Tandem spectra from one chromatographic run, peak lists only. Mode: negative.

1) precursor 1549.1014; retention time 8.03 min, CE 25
Mz <- c(685.532, 168.043, 327.235, 788.524, 78.958)
abundance <- c(1000, 84, 57, 54, 44)

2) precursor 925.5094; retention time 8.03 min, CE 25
Mz <- c(857.523, 241.014, 420.094, 160.079, 682.176, 421.733, 165.798, 443.807)
abundance <- c(1000, 521, 296, 281, 270, 267, 253, 251)

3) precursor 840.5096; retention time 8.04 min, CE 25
Mz <- c(253.216, 669.783, 137.872, 207.008, 336.341, 311.001, 196.032)
abundance <- c(1000, 963, 935, 924, 840, 837, 786)

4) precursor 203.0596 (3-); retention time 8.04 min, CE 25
Mz <- c(161.013, 203.061, 118.966, 114.938, 113.061, 213.221, 447.848, 289.817, 90.112, 89.783)
abundance <- c(1000, 320, 111, 97, 64, 55, 54, 49, 44, 41)

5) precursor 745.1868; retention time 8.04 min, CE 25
Mz <- c(685.532, 168.043, 78.958)
abundance <- c(1000, 199, 50)

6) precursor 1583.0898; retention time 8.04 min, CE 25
Mz <- c(112.985, 301.948, 174.955, 685.533, 686.535, 180.973, 313.849, 524.876, 120.640, 241.646)
abundance <- c(1000, 133, 129, 118, 92, 80, 73, 67, 59, 57)

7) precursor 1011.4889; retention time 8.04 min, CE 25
Mz <- c(174.956, 242.945, 685.533, 458.715, 626.895, 218.907, 262.082)
abundance <- c(1000, 503, 247, 88, 86, 80, 75)

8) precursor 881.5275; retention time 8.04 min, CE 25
Mz <- c(112.985, 685.530, 180.973)
abundance <- c(1000, 100, 94)

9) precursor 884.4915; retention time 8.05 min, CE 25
Mz <- c(112.985, 241.012, 180.973, 281.250, 152.996, 304.236, 78.958, 303.234, 418.251)
abundance <- c(1000, 131, 98, 58, 46, 44, 42, 42, 40)

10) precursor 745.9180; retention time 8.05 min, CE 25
Mz <- c(685.532, 168.043, 686.535, 78.958)
abundance <- c(1000, 331, 316, 98)

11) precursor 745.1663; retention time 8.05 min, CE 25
Mz <- c(685.532, 168.043, 78.958)
abundance <- c(1000, 195, 46)

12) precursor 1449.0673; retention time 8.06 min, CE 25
Mz <- c(685.532, 168.043, 253.218, 688.497, 686.536, 78.958, 227.202)
abundance <- c(1000, 94, 77, 72, 70, 47, 43)

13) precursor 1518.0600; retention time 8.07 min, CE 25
Mz <- c(112.985, 685.532, 686.530, 82.560, 206.446, 381.201, 93.894)
abundance <- c(1000, 271, 220, 46, 46, 44, 40)

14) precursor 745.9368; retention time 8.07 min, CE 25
Mz <- c(685.532, 168.043, 686.535, 78.958)
abundance <- c(1000, 302, 276, 98)

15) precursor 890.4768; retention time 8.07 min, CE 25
Mz <- c(267.969, 670.467, 140.885, 589.236, 558.315, 398.118, 125.098)
abundance <- c(1000, 256, 239, 235, 223, 222, 217)

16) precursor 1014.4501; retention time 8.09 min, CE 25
Mz <- c(174.956, 242.945, 796.132, 609.360, 838.664, 153.005, 287.736, 407.401)
abundance <- c(1000, 293, 91, 80, 79, 76, 76, 75)

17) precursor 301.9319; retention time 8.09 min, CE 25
Mz <- c(85.353, 208.477, 270.486, 125.795, 173.537)
abundance <- c(1000, 964, 958, 906, 901)

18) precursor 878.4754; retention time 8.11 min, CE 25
Mz <- c(174.956, 146.961, 301.949)
abundance <- c(1000, 295, 47)

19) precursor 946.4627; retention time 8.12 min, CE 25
Mz <- c(174.956, 146.961, 242.945)
abundance <- c(1000, 97, 89)

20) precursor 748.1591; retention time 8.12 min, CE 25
Mz <- c(253.218, 227.202, 688.495, 452.280)
abundance <- c(1000, 515, 390, 55)

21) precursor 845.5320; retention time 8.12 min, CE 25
Mz <- c(307.266, 845.529, 327.235, 241.012, 78.959, 279.236, 608.375, 114.028, 152.995, 673.989, 325.846)
abundance <- c(1000, 983, 318, 259, 190, 185, 172, 170, 167, 153, 150)

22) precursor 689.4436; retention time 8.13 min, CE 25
Mz <- c(253.218, 254.222, 227.202, 228.206, 168.043, 453.283)
abundance <- c(1000, 744, 548, 326, 65, 41)

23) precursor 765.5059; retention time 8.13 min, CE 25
Mz <- c(705.550, 253.219, 254.221, 303.234, 304.239, 690.147, 679.829, 713.084, 307.197, 197.801, 330.248, 353.996)
abundance <- c(1000, 718, 568, 543, 459, 454, 404, 400, 365, 354, 354, 345)

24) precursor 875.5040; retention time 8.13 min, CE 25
Mz <- c(174.956, 146.961, 807.508, 102.957, 75.937, 368.717, 237.805, 218.048)
abundance <- c(1000, 264, 261, 192, 99, 82, 80, 78)

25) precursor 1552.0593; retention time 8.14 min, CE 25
Mz <- c(253.218, 327.236, 788.528, 688.498, 227.202, 283.246, 700.196, 637.641, 496.225, 130.361, 637.768, 308.275, 203.910, 280.934, 116.221)
abundance <- c(1000, 624, 614, 507, 480, 283, 278, 271, 256, 254, 248, 236, 234, 222, 219)

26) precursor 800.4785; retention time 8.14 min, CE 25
Mz <- c(96.959, 304.237, 740.519, 303.235, 96.969, 253.217, 305.240, 227.202, 228.205, 78.958, 279.232, 93.100, 776.316, 229.207, 131.007, 181.963, 120.838)
abundance <- c(1000, 842, 704, 690, 507, 492, 426, 346, 280, 227, 166, 112, 108, 107, 92, 92, 83)

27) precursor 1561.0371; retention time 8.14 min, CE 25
Mz <- c(857.523, 303.234, 255.234, 241.012, 391.224, 553.284, 858.530, 152.995, 78.959, 223.003)
abundance <- c(1000, 202, 181, 153, 134, 96, 67, 53, 51, 43)

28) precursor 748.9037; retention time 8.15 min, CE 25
Mz <- c(253.218, 227.202, 688.496, 689.500, 254.222, 452.279)
abundance <- c(1000, 530, 313, 88, 75, 42)

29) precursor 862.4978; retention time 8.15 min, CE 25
Mz <- c(158.978, 130.983, 115.920, 728.642, 174.951, 220.980, 330.853)
abundance <- c(1000, 423, 292, 158, 156, 145, 144)

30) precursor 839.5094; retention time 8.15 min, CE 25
Mz <- c(281.249, 279.234, 771.523, 805.995, 383.456, 182.048, 374.195)
abundance <- c(1000, 947, 615, 229, 227, 218, 201)

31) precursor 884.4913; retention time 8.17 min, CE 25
Mz <- c(112.985, 241.012, 281.249, 303.234, 282.253, 152.995, 304.237, 180.973, 223.002, 418.248, 78.958, 417.244, 580.303, 297.039, 255.235, 301.898, 242.016, 579.301, 259.022)
abundance <- c(1000, 309, 223, 218, 164, 137, 130, 105, 101, 94, 68, 68, 64, 54, 52, 48, 46, 46, 44)

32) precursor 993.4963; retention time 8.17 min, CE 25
Mz <- c(857.521, 303.236, 255.234, 241.013, 391.228, 553.285, 223.003, 152.995, 112.985, 153.888, 498.981, 369.370, 162.949, 78.958, 89.908)
abundance <- c(1000, 202, 193, 161, 130, 91, 65, 63, 49, 46, 46, 45, 45, 43, 41)

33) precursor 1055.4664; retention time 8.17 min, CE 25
Mz <- c(417.012, 324.966, 392.953, 236.950, 398.999, 524.674, 316.197, 554.880, 1042.432, 698.965, 188.811, 172.209)
abundance <- c(1000, 724, 569, 517, 366, 330, 312, 298, 292, 286, 278, 240)

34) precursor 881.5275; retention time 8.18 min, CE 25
Mz <- c(112.985, 685.534, 180.972, 157.845)
abundance <- c(1000, 132, 131, 91)

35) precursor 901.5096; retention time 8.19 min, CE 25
Mz <- c(833.521, 281.250, 241.012, 253.218, 417.245, 579.297, 152.996)
abundance <- c(1000, 188, 150, 148, 105, 78, 59)

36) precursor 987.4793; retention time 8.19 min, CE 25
Mz <- c(417.013, 399.001, 655.243, 236.949, 371.008, 254.961, 703.243, 301.903, 609.240, 357.817, 342.977, 754.432, 95.932)
abundance <- c(1000, 325, 269, 152, 135, 115, 115, 103, 102, 66, 63, 57, 47)

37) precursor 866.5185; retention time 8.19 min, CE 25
Mz <- c(112.985, 301.902, 242.758, 722.765, 532.549)
abundance <- c(1000, 99, 47, 47, 46)

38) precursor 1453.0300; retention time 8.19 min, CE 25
Mz <- c(253.218, 688.496, 227.203, 689.501, 254.222, 424.974, 204.915, 238.813)
abundance <- c(1000, 537, 533, 394, 269, 128, 110, 105)

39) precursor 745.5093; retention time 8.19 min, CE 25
Mz <- c(685.532, 168.043, 78.958, 281.250)
abundance <- c(1000, 201, 60, 52)

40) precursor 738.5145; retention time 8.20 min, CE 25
Mz <- c(303.234, 227.202, 738.510, 253.218, 259.244, 452.280, 688.491, 224.070)
abundance <- c(1000, 517, 166, 147, 81, 79, 44, 40)

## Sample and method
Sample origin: Homo sapiens
MS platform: ABI Sciex 6600 TripleTOF
Preparation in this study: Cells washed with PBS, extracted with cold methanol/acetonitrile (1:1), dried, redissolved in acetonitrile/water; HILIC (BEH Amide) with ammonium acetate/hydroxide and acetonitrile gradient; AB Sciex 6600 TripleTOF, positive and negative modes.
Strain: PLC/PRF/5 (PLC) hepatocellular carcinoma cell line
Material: Cultured cells
Genotype: wild type
Run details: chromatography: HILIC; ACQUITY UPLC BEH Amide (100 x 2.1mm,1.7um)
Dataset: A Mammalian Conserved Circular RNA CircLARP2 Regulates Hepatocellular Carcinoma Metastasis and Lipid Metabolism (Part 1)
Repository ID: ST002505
